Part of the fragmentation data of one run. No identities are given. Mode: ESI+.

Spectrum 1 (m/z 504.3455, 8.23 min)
[
175.1314(0.15)
176.0684(0.77)
183.1031(0.36)
184.0975(0.16)
191.0255(0.14)
237.1075(0.18)
256.2708(0.15)
278.1279(0.20)
280.1491(0.94)
281.1546(0.30)
294.2449(0.13)
301.1476(0.12)
308.1442(0.12)
323.2293(0.13)
336.1756(0.13)
344.2184(0.12)
345.2489(0.14)
351.1737(0.13)
360.1630(0.14)
362.0267(0.12)
371.1760(0.14)
391.9016(0.14)
400.9883(0.14)
417.7318(0.14)
432.8786(0.12)
437.1482(0.12)
437.2334(0.13)
446.3008(0.16)
455.2509(0.14)
456.3552(0.13)
486.3592(0.18)
487.3442(0.14)
501.2852(0.15)
501.3552(0.73)
502.3558(1.00)
502.5016(0.12)
]

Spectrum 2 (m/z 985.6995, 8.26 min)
[
280.1523(0.04)
504.3304(1.00)
505.3332(0.35)
506.3348(0.11)
]

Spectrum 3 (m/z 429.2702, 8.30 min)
[
226.9521(0.05)
391.2802(0.08)
392.2807(0.05)
427.2608(1.00)
427.3351(0.12)
]

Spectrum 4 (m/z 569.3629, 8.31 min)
[
121.0661(0.46)
135.0408(0.48)
154.1001(0.42)
176.0468(0.42)
178.0587(0.44)
191.1032(0.47)
208.0638(0.46)
215.0721(0.43)
225.1598(0.52)
228.0558(0.50)
235.1035(0.50)
244.9785(0.44)
255.1012(0.55)
265.2699(0.48)
278.2397(0.48)
280.1359(0.45)
300.1931(0.46)
325.1505(0.50)
365.2679(0.46)
382.1112(0.50)
391.1984(0.44)
422.3091(0.60)
423.3082(0.49)
427.2523(0.72)
443.2145(0.46)
453.2937(0.46)
457.2839(0.48)
499.3029(0.70)
499.7964(0.55)
504.3219(1.00)
504.3572(0.46)
505.3275(0.86)
531.1987(0.57)
536.2175(0.64)
553.2951(0.43)
567.7688(0.48)
]

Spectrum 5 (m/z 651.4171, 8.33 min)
[
133.0626(0.10)
151.1093(0.13)
155.0672(0.11)
177.0884(0.13)
194.0732(0.10)
207.1122(0.12)
223.1107(0.11)
243.9412(0.15)
244.9567(0.11)
252.1190(0.10)
263.0970(0.10)
277.1821(0.13)
291.1997(0.10)
311.2543(0.10)
313.1736(0.11)
330.1677(1.00)
331.1692(0.29)
344.2259(0.16)
362.2424(0.15)
363.9308(0.10)
374.3385(0.13)
383.2360(0.10)
385.1750(0.11)
387.1365(0.10)
391.1473(0.16)
426.8582(0.11)
427.2212(0.93)
428.2233(0.46)
429.2206(0.10)
476.2981(0.51)
477.3057(0.41)
610.3240(0.11)
648.4665(0.11)
649.3466(0.10)
649.4382(0.23)
649.6317(0.15)
]

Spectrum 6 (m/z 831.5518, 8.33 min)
[
391.2847(0.05)
422.3001(0.04)
423.3041(0.03)
427.2592(1.00)
428.2619(0.23)
429.2550(0.39)
430.2574(0.08)
]

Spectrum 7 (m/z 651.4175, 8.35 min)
[
107.0663(0.04)
125.1116(0.04)
155.0780(0.04)
176.0709(0.05)
207.0944(0.06)
214.1481(0.04)
242.2428(0.04)
243.9510(0.04)
252.1191(0.09)
295.1557(0.04)
308.1448(0.15)
312.1609(0.04)
319.2262(0.04)
330.1675(0.62)
331.1699(0.18)
332.1697(0.06)
339.2883(0.05)
344.2178(0.07)
345.2184(0.04)
360.2615(0.08)
362.2271(0.07)
363.2919(0.04)
384.0580(0.05)
384.1809(0.05)
402.8841(0.04)
427.2205(1.00)
428.2231(0.25)
458.2905(0.08)
459.3003(0.04)
476.2972(0.49)
477.3076(0.11)
481.2953(0.05)
483.2512(0.05)
520.2466(0.04)
648.3795(0.05)
648.3985(0.07)
]

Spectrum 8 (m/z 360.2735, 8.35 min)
[
145.0979(0.71)
209.9245(0.71)
226.9520(0.79)
235.2498(0.63)
237.1362(1.00)
249.1435(0.73)
267.1362(0.66)
267.1980(0.91)
279.8946(0.68)
290.9314(0.63)
294.2596(0.73)
305.2501(0.82)
341.2946(0.71)
358.1584(0.64)
358.2588(0.77)
]

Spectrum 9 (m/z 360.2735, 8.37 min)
[
158.9884(0.78)
203.1401(0.60)
223.0540(0.62)
226.9603(0.63)
230.8672(0.77)
232.0749(0.68)
243.9394(0.70)
253.0682(0.58)
258.1252(0.83)
285.2887(0.67)
292.9640(0.67)
299.1115(0.72)
311.2926(0.67)
333.2945(0.42)
344.2156(1.00)
355.1751(0.72)
358.2421(0.67)
]

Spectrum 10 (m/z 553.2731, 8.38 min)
[
119.0844(0.73)
121.1032(0.73)
137.0389(0.61)
149.0934(0.81)
156.0696(0.73)
162.0737(0.86)
163.1137(0.59)
213.1419(0.61)
217.1043(0.63)
226.9423(0.68)
241.0644(0.59)
255.0914(0.68)
267.1458(0.73)
268.2688(0.86)
270.2765(0.66)
279.9311(0.61)
281.1740(0.76)
292.2222(0.66)
325.2147(0.98)
334.6714(0.64)
358.1921(0.68)
368.1935(0.97)
368.2851(0.97)
411.0711(0.61)
420.1681(0.81)
440.2538(0.61)
451.3089(0.63)
454.2171(0.71)
478.4624(0.78)
482.2913(0.64)
510.2934(0.63)
532.2442(0.75)
536.3829(0.90)
550.6141(0.92)
551.3525(1.00)
551.6252(0.64)
]

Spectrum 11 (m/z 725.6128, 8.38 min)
[
360.2626(0.13)
361.2712(0.03)
388.3195(1.00)
389.3214(0.27)
390.3211(0.04)
]

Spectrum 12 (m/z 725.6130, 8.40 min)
[
359.8471(0.03)
360.2634(0.11)
361.2522(0.03)
388.3201(1.00)
389.3203(0.32)
390.3251(0.06)
575.0349(0.03)
706.4625(0.03)
722.5038(0.04)
]

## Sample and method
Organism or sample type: Cyanobacteria
Acquired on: maXis
Preparation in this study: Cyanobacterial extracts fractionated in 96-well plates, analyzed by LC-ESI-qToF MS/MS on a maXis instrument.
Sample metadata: method: LC-ESI-qToF MS/MS, maXis
Study: Cyanobacteria
